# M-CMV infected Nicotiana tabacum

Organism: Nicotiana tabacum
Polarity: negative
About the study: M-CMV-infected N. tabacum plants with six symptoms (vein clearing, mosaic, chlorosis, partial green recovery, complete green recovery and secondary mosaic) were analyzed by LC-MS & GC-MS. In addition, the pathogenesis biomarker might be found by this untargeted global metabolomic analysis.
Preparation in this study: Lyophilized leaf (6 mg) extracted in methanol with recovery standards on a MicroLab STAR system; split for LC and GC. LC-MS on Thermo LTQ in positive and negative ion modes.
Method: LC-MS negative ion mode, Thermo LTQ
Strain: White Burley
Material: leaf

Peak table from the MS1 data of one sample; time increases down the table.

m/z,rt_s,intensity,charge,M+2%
457.2,369,1.2e3,-,-
340.6,369,1.2e3,-,-
946.9,369,1.1e3,-,-
392.9,370,4.6e3,-,-
595.5,370,4.1e3,-,-
736.7,370,4.0e3,-,-
777.8,370,3.4e3,-,-
777.0,370,3.3e3,-,-
609.6,370,1.5e3,-,-
467.4,370,1.2e3,-,-
784.7,370,1.0e3,-,-
204.3,370,9.9e2,-,-
387.2,370,8.7e2,-,-
591.8,370,7.9e2,-,-
633.8,370,5.3e3,-,-
802.7,370,3.5e3,-,-
668.4,370,2.8e3,-,-
848.7,370,2.6e3,1,-
955.6,370,2.5e3,-,-
691.1,370,1.8e3,-,-
474.7,370,1.6e3,-,-
728.7,370,1.5e3,-,-
607.6,370,1.4e3,-,-
295.4,370,1.2e3,-,-
677.9,370,9.6e2,-,-
860.6,371,5.3e3,-,-
848.4,371,3.7e3,1,-
847.0,371,3.5e3,-,-
803.7,371,3.4e3,1,-
788.8,371,3.4e3,-,-
851.9,371,1.8e3,-,-
587.7,371,1.4e3,-,-
735.5,371,1.3e3,-,-
432.7,371,1.3e3,-,-
425.5,371,1.3e3,-,-
494.6,371,1.3e3,-,-
462.6,371,1.1e3,-,-
693.5,371,5.5e3,1,-
529.5,371,2.9e3,-,-
860.1,371,2.7e3,-,-
